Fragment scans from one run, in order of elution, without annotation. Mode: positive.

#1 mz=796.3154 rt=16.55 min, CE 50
m/z	722.2986
rel. int.	100

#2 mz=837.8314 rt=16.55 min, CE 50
m/z	110.0716	123.9553	124.3052	228.4267	277.6955
rel. int.	100	29	29	37	31

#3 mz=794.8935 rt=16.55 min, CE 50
m/z	465.7849
rel. int.	100

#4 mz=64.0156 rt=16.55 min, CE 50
m/z	42.4551	43.1044	62.3960
rel. int.	79	100	81

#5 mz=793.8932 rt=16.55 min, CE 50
m/z	106.3323	110.0713	169.3729	184.6401	491.4000
rel. int.	57	100	55	67	58

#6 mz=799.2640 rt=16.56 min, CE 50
m/z	467.1894	649.5661	654.3561	663.6866	767.4367
rel. int.	77	47	70	48	100

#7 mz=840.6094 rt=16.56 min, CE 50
m/z	466.2650	467.1879	561.3187	564.1326	593.3275	637.3320	654.3651	693.3832	706.4532	767.4480	768.4446
rel. int.	25	46	33	27	31	39	100	33	30	77	41

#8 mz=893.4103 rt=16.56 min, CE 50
m/z	515.2533	654.3636	767.4374	772.9429	820.4954	820.9689	866.5033
rel. int.	42	57	100	51	43	52	73

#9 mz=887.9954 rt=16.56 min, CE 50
m/z	412.3056	439.8495	448.2239	490.4711	529.8312	580.7213	605.4012	635.4548	652.1505	676.4070	690.8441	731.5256	764.8693	768.6672
rel. int.	84	93	79	77	75	98	83	75	100	88	81	74	76	74

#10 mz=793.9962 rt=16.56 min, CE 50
m/z	110.0718	269.2045	282.7587	349.4238
rel. int.	100	91	91	92

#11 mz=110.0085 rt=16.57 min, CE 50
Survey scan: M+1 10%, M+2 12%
m/z	49.4105	70.8781
rel. int.	81	100

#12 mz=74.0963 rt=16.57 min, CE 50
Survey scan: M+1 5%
m/z	46.0651	74.0964
rel. int.	11	100

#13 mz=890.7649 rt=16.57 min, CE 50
m/z	400.1632	466.2779	467.1855	524.2487	553.3118	637.3282	654.3557	655.3644	749.4492	767.4409	768.4453	772.4269	820.4797	866.5129
rel. int.	29	28	28	25	34	25	91	32	33	100	41	28	24	42

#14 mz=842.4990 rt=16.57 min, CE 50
m/z	467.1859	553.3113	654.3493	756.6639	767.4424	795.9460
rel. int.	57	68	100	56	82	61

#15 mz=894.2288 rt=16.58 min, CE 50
m/z	767.4374	768.4504
rel. int.	84	100

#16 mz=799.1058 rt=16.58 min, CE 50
m/z	479.2676	538.2279	655.3674	749.4538	767.4406	787.4089
rel. int.	68	76	69	85	100	80

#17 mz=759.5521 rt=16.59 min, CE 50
m/z	553.3149
rel. int.	100

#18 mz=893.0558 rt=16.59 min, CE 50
m/z	637.3354	654.3612	767.4421	866.4901
rel. int.	57	100	85	50

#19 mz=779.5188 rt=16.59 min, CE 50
m/z	547.4762
rel. int.	100

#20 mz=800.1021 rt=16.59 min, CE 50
m/z	430.6671	654.3585	712.4988	762.4179	796.2650
rel. int.	51	70	53	54	100

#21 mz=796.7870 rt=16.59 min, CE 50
m/z	400.1657	425.2129	467.1871	526.2933	546.2579	553.3063	621.3453	654.3623	655.3648	721.0400	750.4282	767.4416	772.9195	792.2603
rel. int.	39	29	37	27	34	55	50	100	39	27	31	96	30	38

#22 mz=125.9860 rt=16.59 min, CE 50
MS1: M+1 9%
m/z	42.5140	47.4612	50.6990	60.6194	66.1776	75.7447	84.9600	92.5592	108.0446
rel. int.	52	57	53	65	57	58	96	68	100

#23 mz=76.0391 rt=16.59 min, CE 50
m/z	52.9366	76.0393
rel. int.	46	100

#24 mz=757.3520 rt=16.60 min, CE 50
m/z	417.2121	467.1851	538.2246	553.3073	654.3595	686.6992	693.3738
rel. int.	39	33	36	59	100	41	52

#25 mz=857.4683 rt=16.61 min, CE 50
m/z	726.4210
rel. int.	100

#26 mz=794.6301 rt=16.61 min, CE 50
m/z	84.0806	85.9164	110.0714	136.8911	138.1661	390.1136
rel. int.	95	85	100	94	98	85

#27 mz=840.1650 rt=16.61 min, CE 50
m/z	655.8921
rel. int.	100

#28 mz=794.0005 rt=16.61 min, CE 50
m/z	129.1032	321.7179	474.7945	598.3615
rel. int.	96	100	99	84

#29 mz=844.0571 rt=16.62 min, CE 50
m/z	465.6921	467.1852	511.2787	628.2989	654.3557	655.3486	726.2317	736.3715
rel. int.	91	84	74	88	100	99	83	97

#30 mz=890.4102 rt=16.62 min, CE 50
m/z	441.1906	467.1890	524.2484	546.2648	553.3121	637.3333	654.3600	655.3619	726.3934	767.4396	768.4349	772.4303	820.4802	866.5058
rel. int.	25	24	29	24	43	28	75	35	25	100	24	41	23	28

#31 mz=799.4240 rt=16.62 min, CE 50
m/z	451.1625	468.0970	553.3060	636.8370	654.3527	767.4475
rel. int.	50	48	78	59	82	100

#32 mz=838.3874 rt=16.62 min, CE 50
m/z	110.0714	129.0444	129.1023	129.1680	136.0768	304.0977
rel. int.	100	34	34	30	30	28

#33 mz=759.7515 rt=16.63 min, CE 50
m/z	772.4263	1643.6700
rel. int.	100	87

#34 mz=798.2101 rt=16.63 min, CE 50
m/z	553.3111	587.3068	637.3277	654.3610	767.4234	794.6484	795.2788
rel. int.	51	41	46	96	100	48	57

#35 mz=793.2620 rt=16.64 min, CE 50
m/z	94.2916	94.3364	98.6365
rel. int.	97	90	100

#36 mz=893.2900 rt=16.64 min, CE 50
m/z	497.2138	511.3072	654.3526	655.3632	767.4462	790.4182
rel. int.	65	53	65	65	100	85

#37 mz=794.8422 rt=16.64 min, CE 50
m/z	84.0807	110.0710	398.1529	476.4990
rel. int.	100	97	72	67

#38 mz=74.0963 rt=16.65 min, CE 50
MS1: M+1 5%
m/z	46.0651	74.0964
rel. int.	11	100

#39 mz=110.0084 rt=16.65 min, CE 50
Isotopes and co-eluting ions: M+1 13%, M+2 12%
m/z	58.7549	70.4074	83.2363	105.9633
rel. int.	100	90	87	91

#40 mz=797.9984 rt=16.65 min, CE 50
m/z	553.3095	575.4783	593.3176	767.4514
rel. int.	79	64	72	100

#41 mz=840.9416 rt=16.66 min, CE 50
m/z	467.1899	476.2600	553.3130	554.2911	654.3549	655.3622	656.3632	693.3831	749.4375	767.4496	772.4324	772.9352	813.4247	820.4821
rel. int.	53	29	46	34	100	55	32	30	35	81	28	27	31	65

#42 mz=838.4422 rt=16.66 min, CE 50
m/z	89.5057	110.0717	112.1565	113.8350	115.7958	120.0809	134.2698	157.3238	186.4688	196.5615	214.4828	260.3665	397.5409	623.6210
rel. int.	35	100	30	29	32	82	36	33	33	35	40	30	36	39

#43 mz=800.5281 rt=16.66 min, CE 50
m/z	418.0565	439.4424	482.4357	562.1380	637.3384	654.3597	767.4417
rel. int.	72	81	76	100	80	79	87

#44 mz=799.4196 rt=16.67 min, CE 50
m/z	422.9937	484.2948	553.3192	654.3664	656.8664	767.4432
rel. int.	55	61	62	92	61	100

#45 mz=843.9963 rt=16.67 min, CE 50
m/z	654.3624	655.3544	758.6873	767.4385	768.4574
rel. int.	100	56	45	82	60

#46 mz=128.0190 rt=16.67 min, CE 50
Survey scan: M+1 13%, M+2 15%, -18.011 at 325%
m/z	68.9814	82.0653	118.1340
rel. int.	45	100	31

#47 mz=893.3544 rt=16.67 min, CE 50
m/z	407.2036	477.2517	539.2197	643.3527	654.3630	685.3783	767.4390	791.4222	887.6022	889.0211
rel. int.	46	52	53	46	100	58	78	50	61	56

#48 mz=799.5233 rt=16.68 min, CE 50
m/z	654.3565	795.6749
rel. int.	96	100

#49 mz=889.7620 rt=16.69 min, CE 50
m/z	454.7967
rel. int.	100

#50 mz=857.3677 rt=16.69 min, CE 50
m/z	811.1256
rel. int.	100

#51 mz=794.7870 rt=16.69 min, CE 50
m/z	84.0807	110.0714	124.8393	564.9070
rel. int.	68	100	44	44

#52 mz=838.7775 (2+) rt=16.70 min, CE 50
m/z	161.6736	189.9856	598.0746	781.8008	1432.3813
rel. int.	89	94	100	92	83

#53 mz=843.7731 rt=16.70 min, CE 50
m/z	420.3958	449.2496	536.2795	654.3577	767.4410	839.4430
rel. int.	30	30	32	100	41	48

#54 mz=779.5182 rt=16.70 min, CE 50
m/z	439.2910	527.7540
rel. int.	89	100

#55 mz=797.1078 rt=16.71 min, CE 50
m/z	467.1893	476.2647	538.2249	553.3112	577.3229	637.3460	654.3599	655.3612	749.4342	765.4083	767.4470	768.4469	772.4269	772.9318
rel. int.	41	34	28	55	31	27	93	45	34	27	100	51	37	31

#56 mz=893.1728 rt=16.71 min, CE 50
m/z	403.9978	654.3567	767.4427
rel. int.	49	81	100

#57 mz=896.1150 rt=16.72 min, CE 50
m/z	848.1116
rel. int.	100

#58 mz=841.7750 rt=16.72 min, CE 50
m/z	466.2795	467.1885	528.2426	553.3085	595.3268	637.3361	654.3563	749.4432	767.4475	768.4468	772.4243	791.4310	795.4203	820.4725
rel. int.	32	43	27	40	21	25	100	32	78	27	46	26	24	34

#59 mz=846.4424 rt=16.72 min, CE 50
m/z	841.0543
rel. int.	100

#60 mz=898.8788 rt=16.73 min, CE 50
m/z	1105.7131	1161.6232	1929.9166	3694.0444
rel. int.	84	100	88	98

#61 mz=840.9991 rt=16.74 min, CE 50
m/z	467.1861	524.2462	528.2463	553.3145	654.3605	655.3569	668.3320	693.3755	749.4352	767.4421	768.4635	772.4221	813.4210	820.4826
rel. int.	68	33	34	62	99	55	32	41	48	100	49	68	40	60

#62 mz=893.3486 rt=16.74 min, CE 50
m/z	477.2737	497.2293	654.3547	745.3785	767.4405	772.9253	820.4670	866.5179
rel. int.	42	53	100	48	61	54	52	65

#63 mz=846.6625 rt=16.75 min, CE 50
m/z	687.0138	767.4377
rel. int.	100	95

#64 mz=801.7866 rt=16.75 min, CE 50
m/z	573.0217
rel. int.	100

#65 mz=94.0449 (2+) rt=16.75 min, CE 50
m/z	47.3044	50.5158	62.0238	71.0290	71.5303	71.8745	73.5321	75.4871	82.0139	82.5370	94.0451	107.6319	108.4179	141.6886
rel. int.	5	6	42	100	7	5	20	6	7	54	9	5	5	6

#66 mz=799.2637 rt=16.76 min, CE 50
m/z	654.3571	794.9537
rel. int.	94	100

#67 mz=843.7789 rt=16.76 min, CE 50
m/z	527.7901	553.3058	654.3569	706.3841	750.7246	767.4460	768.4282	773.9625
rel. int.	51	58	81	49	63	100	66	65

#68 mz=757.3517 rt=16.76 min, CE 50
m/z	654.3635	655.3554	693.3912
rel. int.	100	94	90

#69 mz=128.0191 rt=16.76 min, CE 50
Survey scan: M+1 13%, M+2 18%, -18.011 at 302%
m/z	55.0541	71.9715	82.0652
rel. int.	54	49	100

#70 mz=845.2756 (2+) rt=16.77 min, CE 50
m/z	159.0926	169.0967	181.1089	185.1642	209.1035	223.7479	228.4184	252.1085	636.0697	754.4029	789.2859	803.1685	1054.5913
rel. int.	91	71	89	58	100	53	62	62	52	64	57	61	59

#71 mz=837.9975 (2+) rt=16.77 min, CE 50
m/z	157.4888	174.8330	187.5187	255.0887	779.6992	1497.8502
rel. int.	76	80	85	78	100	88

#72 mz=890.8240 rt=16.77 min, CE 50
m/z	467.1888	538.2232	553.3090	654.3575	655.3608	726.3940	749.4349	767.4404	768.4497	772.4292	772.9294	813.4156	866.5061	867.5118
rel. int.	29	24	44	77	29	24	25	100	32	31	24	27	50	25

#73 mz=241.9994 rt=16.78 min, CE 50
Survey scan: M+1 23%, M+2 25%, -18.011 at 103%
m/z	65.8442	70.5361	94.2628	110.7622	110.8690	111.3514	118.5382
rel. int.	100	91	78	95	82	95	89

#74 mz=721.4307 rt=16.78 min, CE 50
m/z	721.2907	1624.3191	2360.6863
rel. int.	100	63	67

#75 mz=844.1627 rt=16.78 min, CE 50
m/z	533.2152	637.3391	654.3623	655.7123	767.4460	777.3972
rel. int.	54	63	88	56	100	55

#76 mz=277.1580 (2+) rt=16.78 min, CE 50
m/z	60.0445	70.0649	84.0806	127.8503	129.1024	136.0754	141.8939	323.7393	338.1836	481.6223	503.5863
rel. int.	26	17	100	19	64	30	18	18	38	17	20

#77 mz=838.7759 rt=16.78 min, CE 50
m/z	97.9674	110.0715	120.0807	120.9884	129.1026	260.9774	542.9406
rel. int.	28	100	59	26	46	29	27

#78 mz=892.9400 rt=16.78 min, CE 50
m/z	654.3596	672.3467	735.3678	767.4437	768.4385	851.4677	880.9956
rel. int.	100	50	48	61	46	52	49

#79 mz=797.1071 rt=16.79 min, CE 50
m/z	466.2823	467.1887	480.3516	484.2871	504.7226	553.3106	610.3082	637.3383	654.3641	749.4203	767.4470	768.4466	781.4346	794.7887
rel. int.	38	35	23	29	22	48	28	46	100	29	83	42	28	47

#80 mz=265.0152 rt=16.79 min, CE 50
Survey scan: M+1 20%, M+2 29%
m/z	98.9779	116.9886	126.9729	144.9838	154.9675	162.9940	172.9784	182.9632	190.9881	200.9731	214.0048	218.9835	223.9898	241.9989
rel. int.	11	8	14	11	8	9	18	5	24	50	6	100	12	23

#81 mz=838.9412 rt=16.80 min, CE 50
m/z	110.0714	120.0811	129.1022	610.4403
rel. int.	100	44	40	20

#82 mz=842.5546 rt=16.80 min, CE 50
m/z	441.1888	447.4067	553.3074	637.3479	654.3594	684.3639	750.4230	767.4370	768.4527	772.9240	773.4365	835.4273
rel. int.	32	31	50	36	100	33	38	56	43	37	47	37

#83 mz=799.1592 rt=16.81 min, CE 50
m/z	524.2456	654.3573	682.3610	767.4506
rel. int.	56	77	56	100

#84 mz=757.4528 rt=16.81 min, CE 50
m/z	654.3601	655.3667	708.3473	732.0721
rel. int.	100	48	49	40

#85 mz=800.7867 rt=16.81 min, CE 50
m/z	586.9490	654.3580
rel. int.	74	100

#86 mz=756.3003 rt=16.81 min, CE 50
m/z	84.0812	86.0962	94.1068	110.0716	120.0811	396.0316	497.8790	514.5393	529.6185
rel. int.	60	52	47	100	69	38	37	35	36

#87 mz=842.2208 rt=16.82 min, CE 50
m/z	467.1905	553.3083	554.2864	636.8589	654.3563	655.3456	667.3671	749.4424	756.3936	767.4478	768.4393	839.3950
rel. int.	39	36	41	43	100	42	40	53	40	75	69	60

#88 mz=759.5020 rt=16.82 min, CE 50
m/z	541.2764	654.3611	742.0663
rel. int.	90	90	100

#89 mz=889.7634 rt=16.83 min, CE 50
m/z	468.7786	551.5182
rel. int.	100	100

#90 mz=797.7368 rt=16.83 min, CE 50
m/z	495.2732	497.2147	654.3593	655.3551	767.4393	772.4166
rel. int.	50	51	100	62	92	69

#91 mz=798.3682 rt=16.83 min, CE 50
m/z	458.4850	512.2386	654.3575	767.4336
rel. int.	64	58	78	100

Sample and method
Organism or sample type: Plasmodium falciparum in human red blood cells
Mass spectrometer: Thermo Orbitrap Exploris 240
Material: red blood cells
Health: infected
Strain: PfD7-GFP
Time: 12 h
Treatment: vehicle (DMSO)
Run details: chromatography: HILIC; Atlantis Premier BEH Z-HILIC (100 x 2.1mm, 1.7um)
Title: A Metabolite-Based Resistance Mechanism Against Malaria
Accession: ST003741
